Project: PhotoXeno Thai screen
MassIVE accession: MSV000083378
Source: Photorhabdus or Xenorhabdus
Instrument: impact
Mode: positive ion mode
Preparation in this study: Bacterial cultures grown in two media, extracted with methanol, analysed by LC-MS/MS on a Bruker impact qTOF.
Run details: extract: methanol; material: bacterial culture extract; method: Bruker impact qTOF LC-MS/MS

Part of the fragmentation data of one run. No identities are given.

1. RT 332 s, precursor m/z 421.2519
m/z,int
131.0492,18.7
133.0852,100.0
134.0262,37.6
144.0774,56.5
149.0233,25.8
166.0911,25.7
177.1116,41.8
188.1037,19.8
419.2254,23.4
421.2547,38.7

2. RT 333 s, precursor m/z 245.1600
m/z,int
98.0590,13.2
115.0531,20.6
120.0806,21.4
128.0608,33.2
129.0684,52.4
145.0645,10.7
154.0747,12.6
157.0651,100.0
173.0598,76.1
201.0549,10.5

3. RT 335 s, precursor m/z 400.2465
m/z,int
109.0748,2.2
159.0919,3.6
188.0704,5.1
196.1069,2.1
205.0968,2.4
213.1349,2.8
251.1693,3.3
307.2111,25.9
307.7122,8.3
400.2508,100.0

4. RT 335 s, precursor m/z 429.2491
m/z,int
133.0858,2.6
136.0610,2.5
159.0919,2.6
188.0707,4.6
286.2057,3.6
336.2138,17.0
336.7156,4.6
379.2452,13.7
379.7467,6.9
429.2531,100.0

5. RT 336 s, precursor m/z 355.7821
m/z,int
100.1109,100.0
114.0906,13.1
128.1064,30.3
142.0862,10.2
156.1013,22.6
199.1807,11.4
227.1754,9.0
354.1331,7.7
354.2755,12.5
355.7868,8.4

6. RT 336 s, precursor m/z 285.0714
m/z,int
120.0835,29.9
128.1163,6.4
159.0441,10.4
173.0596,100.0
174.0628,10.6
191.0847,6.6
192.0924,14.4
201.0545,52.3
202.0580,7.1
220.0879,14.7

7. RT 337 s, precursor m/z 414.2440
m/z,int
133.0855,21.0
134.0264,19.4
144.0766,15.1
166.0898,8.9
177.1121,12.8
299.2130,25.4
392.2531,100.0
392.7545,50.5
393.2573,10.7
414.2483,22.8

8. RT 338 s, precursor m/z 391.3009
m/z,int
100.1106,25.7
114.0905,49.5
142.0857,45.9
185.1645,55.4
199.1793,21.4
213.1613,55.1
326.2438,100.0
343.2800,22.6
378.7278,21.4
391.3062,33.6

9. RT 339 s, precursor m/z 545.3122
m/z,int
133.0853,69.1
142.0851,14.0
155.0731,9.6
177.1124,17.3
213.1594,46.7
283.1769,9.4
326.2434,100.0
327.2010,9.4
327.2425,10.0
541.3832,9.2

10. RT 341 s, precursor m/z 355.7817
m/z,int
100.1109,100.0
114.0905,14.7
128.1062,31.3
142.0853,11.2
156.1016,21.3
199.1803,9.6
227.1765,11.2
340.2596,11.5
354.2765,11.0
355.7866,13.5

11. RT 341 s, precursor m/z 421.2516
m/z,int
159.0442,5.6
215.1063,24.0
232.1328,54.3
233.1171,12.5
250.1434,100.0
251.1468,8.8
274.0708,6.5
390.1544,13.6
407.1808,38.4
408.1661,18.2

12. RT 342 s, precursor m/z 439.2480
m/z,int
133.0856,100.0
144.0755,75.1
166.0726,70.1
233.1192,53.1
351.1548,92.4
352.1581,58.2
391.2434,78.3
391.7459,47.2
398.2512,62.3
415.2485,49.4

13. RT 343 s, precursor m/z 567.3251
m/z,int
133.0856,100.0
148.0592,33.8
155.0693,28.9
177.1136,67.3
249.1094,37.3
287.1474,39.6
300.1913,25.8
338.7294,42.3
387.2551,43.8
494.3169,28.1

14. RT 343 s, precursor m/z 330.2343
m/z,int
96.0430,9.0
114.0539,100.0
114.0932,7.3
117.0688,7.2
125.0707,6.1
128.0701,11.5
157.0633,5.8
159.0466,7.7
185.1642,25.2
217.1568,6.6

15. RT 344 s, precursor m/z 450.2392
m/z,int
102.0665,33.6
124.0800,32.9
133.0856,100.0
146.0933,16.5
155.0985,32.8
177.1120,44.5
199.1254,13.3
221.1382,8.6
447.1729,27.5
448.1780,11.5

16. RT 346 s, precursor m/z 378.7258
m/z,int
159.0915,7.9
188.0704,9.1
205.0978,2.7
220.1425,5.8
229.1477,20.7
233.1623,2.8
285.6901,34.7
286.1921,10.0
300.2031,3.1
378.7297,100.0

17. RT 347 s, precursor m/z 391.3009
m/z,int
114.0910,64.0
142.0856,100.0
185.1646,49.6
201.0564,21.2
213.1600,51.1
285.2298,21.2
326.2440,90.9
343.2808,31.0
378.7296,29.3
391.3052,35.3

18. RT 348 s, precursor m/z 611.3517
m/z,int
95.0486,9.1
133.0855,100.0
155.0700,11.1
175.0959,9.7
177.1120,39.6
195.1221,11.0
221.1395,9.8
283.1745,12.6
287.1490,8.7
611.3525,14.9

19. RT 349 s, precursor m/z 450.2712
m/z,int
104.0521,48.0
133.0859,88.8
136.0612,42.0
157.0640,49.6
159.0904,46.0
201.0559,47.2
215.1049,39.6
429.1657,42.4
447.1729,100.0
448.1752,66.8

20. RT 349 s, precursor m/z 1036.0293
m/z,int
232.1341,4.1
250.1436,13.7
251.1468,2.1
407.1816,6.7
425.1916,100.0
426.1948,23.6
427.1967,2.5

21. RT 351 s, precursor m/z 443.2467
m/z,int
159.0921,3.3
188.0711,4.7
205.0965,3.1
328.2164,19.8
328.7175,6.8
421.2562,100.0
421.7574,44.4
422.2595,12.7
422.7605,3.2
443.2504,18.1

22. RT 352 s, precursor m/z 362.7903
m/z,int
100.1111,100.0
101.1142,7.0
128.1061,32.8
156.1013,26.0
199.1804,11.1
227.1787,7.0
241.1908,8.9
244.2133,7.2
354.2770,12.4
362.7941,9.6

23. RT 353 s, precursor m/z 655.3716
m/z,int
131.0698,6.9
133.0853,100.0
175.0962,7.0
177.1123,36.6
195.1232,7.0
221.1388,7.1
239.1491,7.8
243.1229,8.2
283.1763,8.0
287.1503,6.8

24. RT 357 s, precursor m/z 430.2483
m/z,int
134.0267,2.7
157.0646,7.2
188.0706,4.5
205.0972,2.6
251.1474,3.1
294.1157,3.1
337.2127,14.8
337.7129,6.7
426.1956,5.1
430.2525,100.0

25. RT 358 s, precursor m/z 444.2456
m/z,int
142.0859,16.9
185.1650,27.4
213.1598,41.1
326.2439,100.0
327.2476,21.0
398.2534,71.1
398.7551,32.9
422.2548,58.7
422.7565,31.9
442.3498,19.9

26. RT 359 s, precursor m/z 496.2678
m/z,int
111.0424,8.1
113.0599,7.5
124.0797,8.1
131.0692,10.3
133.0855,100.0
177.1120,38.8
239.1484,8.8
283.1738,8.2
327.2011,7.8
496.2721,44.7

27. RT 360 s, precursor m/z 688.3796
m/z,int
133.0851,100.0
157.0651,87.0
177.1124,49.2
278.0856,36.7
349.1831,25.1
393.2128,25.0
407.1810,38.7
411.1027,40.3
525.2902,20.8
688.3857,31.0

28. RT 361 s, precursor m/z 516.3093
m/z,int
128.0708,26.0
133.0849,100.0
170.0806,36.4
177.1120,37.7
188.0918,37.4
221.0926,24.3
297.0758,17.4
327.0840,35.7
481.2585,14.8
514.1653,44.8

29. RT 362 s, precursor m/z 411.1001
m/z,int
128.0614,4.2
129.0692,15.4
134.0265,7.2
157.0646,100.0
158.0683,10.5
215.1068,2.5
232.1331,2.5
392.2537,2.3

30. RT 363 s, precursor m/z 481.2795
m/z,int
133.0854,100.0
175.0964,8.5
177.1121,39.1
195.1232,9.9
221.1386,10.2
239.1485,11.1
327.2011,8.8
371.2285,9.4
477.7749,9.2
481.2833,10.5

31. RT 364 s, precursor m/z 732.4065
m/z,int
133.0858,100.0
177.1118,42.9
221.1378,12.5
305.1578,13.1
318.1736,25.4
437.2363,16.4
481.2614,17.2
525.2875,14.6
569.3151,12.0
732.4130,33.5

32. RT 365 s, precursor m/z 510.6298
m/z,int
113.0588,7.3
131.0700,6.6
133.0853,100.0
134.0884,7.0
177.1118,40.2
195.1227,8.3
221.1381,9.1
239.1491,7.3
327.2021,6.3
371.2272,6.8

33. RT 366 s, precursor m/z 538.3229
m/z,int
111.0433,7.1
113.0581,7.3
133.0851,100.0
134.0263,8.0
177.1122,30.8
221.1384,9.4
281.0785,22.4
374.1591,11.9
392.1701,13.2
525.1901,13.3

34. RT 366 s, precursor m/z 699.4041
m/z,int
131.0698,11.6
133.0860,100.0
155.0678,12.9
157.0644,18.7
177.1111,30.0
281.0789,89.0
283.1784,15.3
404.2524,83.4
404.7526,33.3
697.2413,13.2

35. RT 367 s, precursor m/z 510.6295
m/z,int
133.0854,100.0
134.0886,6.6
155.0981,7.1
175.0970,6.9
177.1121,40.3
195.1228,7.1
221.1379,9.9
239.1489,8.0
283.1755,7.8
327.2018,7.0

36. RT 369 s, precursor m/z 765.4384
m/z,int
131.0693,7.3
133.0856,100.0
175.0961,6.2
177.1116,44.0
221.1383,11.5
239.1494,5.8
283.1755,8.0
327.2038,6.1
375.2018,6.7
415.2556,6.0

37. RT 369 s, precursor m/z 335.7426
m/z,int
129.1010,27.4
130.0855,27.0
131.0486,13.8
147.1123,68.5
171.1491,100.0
185.1649,58.2
199.1440,38.1
213.1593,51.4
260.1974,72.4
312.2278,13.2

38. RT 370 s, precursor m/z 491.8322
m/z,int
131.0492,14.4
131.1171,9.9
133.0860,13.3
185.1286,42.3
213.1599,10.7
256.2015,11.8
275.1724,12.2
284.1959,20.6
388.2567,18.4
491.8373,100.0

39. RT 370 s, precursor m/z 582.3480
m/z,int
124.0801,24.9
133.0856,100.0
155.0996,30.5
157.0646,21.8
177.1124,35.2
199.1261,22.2
303.0988,37.1
307.0572,91.0
404.2542,62.1
404.7563,58.4

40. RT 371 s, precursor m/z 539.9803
m/z,int
131.0480,6.8
131.0693,6.7
133.0853,100.0
134.0885,6.0
155.0699,5.8
177.1121,41.8
221.1379,10.9
239.1492,6.0
283.1761,8.2
539.9842,15.3

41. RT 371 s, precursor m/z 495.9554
m/z,int
131.0483,100.0
157.0649,76.8
226.0863,25.3
278.0385,25.8
285.0756,51.3
350.0224,73.9
368.0337,71.0
369.0396,33.1
477.2209,24.9
492.3386,42.4

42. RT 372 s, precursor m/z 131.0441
m/z,int
95.0481,11.5
102.0453,11.5
103.0532,100.0
104.0565,9.1
105.0436,22.2
106.0468,3.1

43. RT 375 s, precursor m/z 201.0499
m/z,int
98.0591,7.3
103.0524,4.9
105.0335,4.1
115.0537,10.7
131.0494,6.9
144.0559,8.2
145.0647,13.5
154.0733,7.8
173.0594,100.0
174.0630,15.4

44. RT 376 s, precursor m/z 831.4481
m/z,int
113.0585,5.9
131.0689,6.7
133.0852,62.8
175.0970,5.6
177.1120,29.2
221.1381,7.8
375.2021,4.1
828.9709,5.2
829.4764,4.9
831.4524,100.0

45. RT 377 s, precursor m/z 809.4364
m/z,int
131.0701,16.7
133.0856,100.0
177.1117,71.6
279.1333,29.0
285.0748,18.1
327.1985,19.1
371.2275,14.6
439.2067,24.6
489.2696,26.4
809.4397,87.4

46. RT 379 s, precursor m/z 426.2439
m/z,int
157.0641,17.8
232.1328,19.1
250.1438,32.8
398.2545,31.0
398.7546,28.5
404.2529,36.2
404.7555,20.0
422.2553,20.1
422.7573,24.5
426.2483,100.0

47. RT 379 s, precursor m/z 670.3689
m/z,int
102.0661,16.6
124.0800,20.5
133.0854,100.0
146.0933,14.2
155.0986,24.5
177.1119,48.3
199.1252,19.1
221.1384,21.4
243.1500,11.3
670.3760,62.8

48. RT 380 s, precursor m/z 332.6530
m/z,int
131.0485,68.3
147.1129,66.4
150.1300,44.7
157.0649,100.0
171.1498,64.9
183.0810,67.2
187.0068,70.2
201.0560,52.3
213.1596,62.6
260.1967,44.3

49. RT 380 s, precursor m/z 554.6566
m/z,int
133.0856,100.0
157.0848,12.7
177.1127,50.5
221.1374,15.2
265.1676,13.1
271.0981,17.3
307.0587,28.8
332.6555,19.4
407.1838,13.4
425.1895,14.1

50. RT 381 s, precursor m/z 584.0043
m/z,int
131.0696,6.8
133.0854,100.0
177.1120,42.2
221.1375,12.0
239.1498,5.7
283.1750,6.9
303.0996,8.3
327.2021,6.3
371.2266,6.5
584.0106,13.1

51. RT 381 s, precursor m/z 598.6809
m/z,int
131.0689,5.8
133.0855,100.0
134.0894,7.5
175.0967,7.6
177.1124,34.9
221.1385,13.6
283.1754,7.6
415.2529,7.1
459.2774,5.7
598.6862,10.6

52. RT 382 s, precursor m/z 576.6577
m/z,int
133.0856,100.0
177.1127,31.0
188.1003,14.2
221.1375,24.3
283.1753,11.0
320.1888,42.2
332.6583,38.2
333.1594,23.1
449.1921,11.5
456.1648,24.9

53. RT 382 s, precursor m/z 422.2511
m/z,int
104.0515,32.3
105.0320,27.0
133.0310,24.8
149.0227,41.9
150.0576,100.0
215.1062,22.9
229.0856,80.1
232.1326,31.8
250.1446,43.0
271.1331,89.4

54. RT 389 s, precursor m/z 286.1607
m/z,int
97.0639,12.7
100.0380,20.0
107.0847,13.1
133.0600,16.1
135.1162,15.2
153.1265,12.5
210.0908,10.5
238.0860,100.0
239.0902,17.0
284.0914,15.2

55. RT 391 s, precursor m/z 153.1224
m/z,int
95.0487,7.4
103.0533,70.8
104.0568,9.5
105.0438,25.3
105.0693,100.0
106.0723,13.6
115.0533,19.2
116.0580,3.5
131.0477,7.2
133.0629,11.6

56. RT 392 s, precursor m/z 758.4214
m/z,int
124.0799,16.1
133.0858,100.0
146.0938,15.3
155.0984,22.0
177.1127,52.4
221.1372,28.3
295.1485,21.4
449.1924,19.1
489.1823,21.4
758.4255,32.2

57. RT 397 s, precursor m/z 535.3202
m/z,int
102.0665,32.1
124.0796,36.2
133.0853,100.0
155.0987,46.3
168.1064,14.2
177.1117,75.0
199.1253,41.3
221.1381,34.3
243.1513,18.0
265.1643,17.0

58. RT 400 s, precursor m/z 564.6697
m/z,int
102.0664,28.4
124.0802,36.1
133.0853,100.0
146.0929,22.4
155.0981,40.5
177.1119,67.9
199.1251,31.4
221.1385,37.5
243.1513,18.1
265.1636,16.0

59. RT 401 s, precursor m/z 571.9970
m/z,int
102.0666,22.5
124.0798,24.9
133.0850,100.0
144.0764,29.3
155.0987,25.0
166.0893,28.9
177.1122,66.2
188.1025,28.1
221.1385,35.7
569.2151,30.2

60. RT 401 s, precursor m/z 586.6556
m/z,int
124.0801,27.6
133.0853,100.0
144.0764,33.9
166.0900,34.0
177.1121,59.8
188.1028,41.1
199.1252,18.9
210.1156,21.9
221.1390,26.9
586.6593,46.3

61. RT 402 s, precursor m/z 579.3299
m/z,int
102.0664,30.9
124.0800,36.3
133.0853,100.0
146.0929,24.7
155.0984,41.6
177.1121,79.5
199.1249,32.2
221.1382,40.5
243.1513,20.9
265.1652,16.4

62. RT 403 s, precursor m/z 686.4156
m/z,int
120.0781,30.2
133.0863,100.0
155.1004,33.4
166.0899,19.9
177.1120,43.2
233.1667,36.7
250.1392,26.6
354.2755,29.7
388.2543,26.4
686.4196,40.6

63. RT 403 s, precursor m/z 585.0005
m/z,int
102.0668,34.8
124.0802,29.3
133.0854,100.0
144.0769,24.7
166.0895,35.2
177.1119,59.7
188.1033,34.2
221.1374,32.3
303.0984,24.4
326.1571,64.6

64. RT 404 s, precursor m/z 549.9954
m/z,int
124.0797,8.5
133.0848,16.2
144.0749,7.1
177.1126,9.0
221.1382,9.1
282.1109,10.4
285.1135,7.0
287.1260,100.0
288.1292,12.3
304.1743,8.2

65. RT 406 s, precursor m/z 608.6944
m/z,int
124.0801,4.6
133.0855,12.3
134.0443,23.2
155.0988,5.3
177.1120,8.2
221.1384,5.1
286.1650,16.8
304.1754,100.0
305.1788,16.5
326.1576,7.6

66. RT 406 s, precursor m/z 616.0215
m/z,int
102.0664,20.8
124.0800,18.8
133.0849,100.0
144.0761,23.7
155.0991,23.0
166.0899,46.1
177.1122,74.3
188.1026,24.5
210.1155,21.9
221.1391,32.8

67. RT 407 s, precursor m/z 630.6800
m/z,int
133.0853,15.1
144.0759,5.9
166.0908,6.4
177.1119,11.8
188.1028,6.7
210.1159,4.6
221.1383,6.1
326.1572,100.0
327.1607,17.9
630.6866,4.8

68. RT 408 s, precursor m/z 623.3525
m/z,int
102.0662,27.3
124.0799,30.6
133.0854,100.0
146.0936,15.6
155.0986,37.1
177.1120,73.4
199.1249,36.4
221.1381,43.4
243.1516,26.9
265.1648,21.2

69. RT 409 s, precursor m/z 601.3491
m/z,int
102.0670,22.3
124.0799,34.0
133.0851,66.5
155.0983,33.7
177.1125,46.1
183.0794,25.1
199.1263,29.3
210.1156,18.8
304.1748,20.8
326.1572,100.0

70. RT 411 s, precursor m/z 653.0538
m/z,int
102.0663,27.1
124.0796,30.2
133.0853,100.0
146.0933,26.4
155.0986,39.9
177.1121,64.9
199.1254,27.3
221.1385,41.4
243.1521,17.7
265.1645,18.3

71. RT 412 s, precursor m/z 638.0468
m/z,int
102.0658,31.8
124.0800,44.6
133.0854,94.8
146.0925,20.3
155.0987,37.0
177.1121,100.0
199.1260,37.6
221.1377,46.6
243.1502,34.2
265.1637,23.4

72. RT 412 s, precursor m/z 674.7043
m/z,int
124.0800,19.8
133.0854,100.0
144.0761,27.8
166.0898,50.6
177.1121,58.7
188.1035,38.5
210.1160,25.8
221.1386,24.2
232.1290,24.0
674.7131,65.2

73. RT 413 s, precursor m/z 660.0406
m/z,int
102.0665,26.3
133.0851,100.0
144.0759,26.0
146.0930,33.8
155.0980,30.4
177.1122,48.8
221.1380,41.3
243.1502,25.4
437.2779,42.3
449.1946,27.8

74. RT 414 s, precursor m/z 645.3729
m/z,int
124.0798,52.8
133.0853,100.0
146.0940,29.6
155.0993,38.4
166.0900,42.3
177.1116,75.3
221.1374,30.1
261.1622,30.1
271.0583,31.5
449.1916,42.6

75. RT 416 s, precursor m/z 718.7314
m/z,int
133.0854,81.9
144.0760,28.2
166.0898,39.7
177.1121,54.1
188.1033,40.0
210.1159,21.2
221.1392,23.5
232.1281,22.2
254.1425,19.2
718.7377,100.0

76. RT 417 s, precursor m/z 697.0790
m/z,int
102.0665,22.8
124.0803,21.7
133.0853,100.0
146.0935,20.9
155.0988,37.5
177.1120,73.2
199.1250,35.9
221.1380,39.2
243.1513,26.7
265.1659,22.1

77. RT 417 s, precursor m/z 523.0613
m/z,int
102.0665,47.1
124.0797,49.7
133.0853,100.0
146.0928,35.3
155.0989,40.0
168.1069,21.3
177.1121,77.8
199.1253,27.4
221.1381,26.5
265.1640,15.4

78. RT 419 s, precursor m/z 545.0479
m/z,int
102.0665,41.2
124.0799,49.2
133.0854,100.0
146.0934,34.2
155.0988,39.0
168.1068,15.3
177.1120,72.1
199.1253,29.5
221.1385,38.2
265.1647,15.2

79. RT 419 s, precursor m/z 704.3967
m/z,int
102.0671,36.7
124.0805,46.1
133.0852,100.0
144.0746,43.8
177.1121,92.0
188.1027,69.6
221.1389,53.9
287.1286,92.8
339.1894,37.3
441.2961,39.6

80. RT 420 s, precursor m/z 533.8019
m/z,int
102.0663,50.2
124.0802,45.1
133.0854,100.0
146.0929,42.1
155.0984,47.9
168.1063,22.4
177.1124,62.7
199.1247,31.3
221.1381,35.2
265.1635,15.9

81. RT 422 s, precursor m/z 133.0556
m/z,int
103.0494,100.0
104.0558,70.3
105.0409,54.1
106.9737,32.4
116.9660,83.8
121.0848,56.7
121.1112,43.2
131.0484,54.1

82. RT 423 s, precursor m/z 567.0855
m/z,int
102.0663,43.4
124.0797,51.4
133.0851,100.0
146.0929,32.1
155.0988,40.7
177.1122,75.9
199.1249,28.8
221.1383,32.8
243.1520,18.4
265.1648,19.9

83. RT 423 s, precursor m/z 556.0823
m/z,int
102.0664,56.2
124.0799,47.5
133.0857,100.0
146.0933,33.6
155.0983,34.8
168.1066,25.7
177.1123,73.4
199.1253,42.2
221.1384,37.0
243.1517,19.0

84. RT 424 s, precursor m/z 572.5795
m/z,int
102.0664,42.9
124.0796,49.8
133.0854,100.0
144.0766,25.2
146.0936,41.6
155.0984,37.2
166.0903,23.4
177.1119,72.2
199.1243,22.2
221.1386,36.6

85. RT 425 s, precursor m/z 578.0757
m/z,int
102.0665,30.9
124.0798,45.9
133.0851,100.0
146.0931,27.7
155.0982,36.1
168.1065,14.1
177.1120,56.3
199.1250,27.4
221.1382,28.2
243.1501,13.7

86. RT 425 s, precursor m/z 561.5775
m/z,int
102.0667,28.6
124.0799,67.0
133.0854,100.0
146.0922,30.6
155.0982,43.8
166.0892,24.1
168.1079,19.4
177.1119,70.0
199.1259,24.9
221.1390,29.0

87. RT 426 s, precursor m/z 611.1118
m/z,int
102.0663,36.2
124.0798,42.2
133.0853,100.0
146.0930,30.3
155.0985,33.5
168.1068,16.5
177.1120,70.7
199.1252,25.2
221.1386,34.5
243.1513,18.2

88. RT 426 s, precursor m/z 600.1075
m/z,int
102.0666,38.8
124.0796,43.5
133.0853,100.0
146.0929,32.7
155.0986,34.0
177.1120,62.4
199.1251,22.0
221.1383,33.5
243.1507,17.8
265.1639,16.5

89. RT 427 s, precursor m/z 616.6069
m/z,int
102.0664,29.5
124.0801,39.4
133.0853,100.0
144.0765,22.2
146.0934,29.5
155.0988,29.9
166.0902,27.5
177.1120,67.5
199.1253,23.9
221.1382,36.8

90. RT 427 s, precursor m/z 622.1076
m/z,int
102.0665,34.3
124.0801,37.5
133.0854,100.0
146.0932,31.4
155.0986,32.2
168.1069,18.0
177.1122,66.0
199.1252,23.9
221.1382,35.0
243.1511,19.8

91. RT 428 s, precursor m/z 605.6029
m/z,int
102.0667,31.2
124.0797,44.0
133.0857,100.0
146.0930,27.0
155.0985,26.0
166.0891,18.7
177.1118,66.2
199.1251,30.6
221.1382,34.2
265.1649,16.1

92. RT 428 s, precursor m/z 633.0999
m/z,int
102.0662,34.6
124.0799,42.3
133.0854,100.0
146.0936,32.2
155.0987,29.8
168.1067,18.9
177.1121,69.4
199.1250,27.7
221.1385,35.5
265.1644,16.3

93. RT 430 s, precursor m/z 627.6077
m/z,int
102.0664,30.6
124.0795,36.7
133.0852,100.0
146.0933,29.2
155.0985,34.8
166.0899,19.2
177.1122,71.2
199.1251,22.0
221.1382,41.1
243.1517,19.2

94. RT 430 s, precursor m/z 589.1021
m/z,int
102.0663,34.6
124.0798,53.3
133.0858,100.0
144.0757,26.2
155.0986,32.9
166.0905,20.4
177.1135,44.2
199.1252,23.2
221.1400,18.7
307.1494,24.1

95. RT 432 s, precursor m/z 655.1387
m/z,int
102.0666,36.7
124.0800,40.8
133.0852,100.0
146.0934,27.4
155.0986,39.6
177.1120,70.3
199.1254,30.7
221.1382,42.4
243.1512,21.8
265.1646,22.1

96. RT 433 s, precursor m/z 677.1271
m/z,int
102.0663,29.3
124.0798,41.3
133.0853,100.0
146.0933,32.3
155.0984,25.2
177.1120,71.8
199.1248,24.7
221.1385,34.9
243.1512,20.2
265.1651,17.2

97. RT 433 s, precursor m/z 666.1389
m/z,int
102.0665,32.0
124.0800,38.1
133.0852,100.0
146.0932,30.3
155.0985,34.1
177.1122,70.8
199.1248,19.5
221.1382,35.1
243.1507,16.9
265.1639,21.5

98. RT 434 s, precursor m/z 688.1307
m/z,int
102.0664,25.6
124.0800,35.6
133.0853,100.0
146.0931,24.0
155.0981,29.2
168.1072,17.6
177.1120,55.3
199.1250,22.9
221.1385,33.1
688.1346,18.8

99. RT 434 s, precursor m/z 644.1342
m/z,int
102.0663,33.5
124.0797,36.6
133.0853,100.0
155.0984,35.8
166.0895,30.3
177.1120,68.0
199.1247,26.1
221.1380,36.4
265.1650,20.9
565.0702,23.2

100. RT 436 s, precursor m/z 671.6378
m/z,int
102.0667,35.2
124.0801,40.2
133.0854,100.0
146.0927,27.2
155.0980,37.3
166.0901,32.4
168.1071,21.0
177.1119,68.7
188.1025,27.5
221.1388,41.2
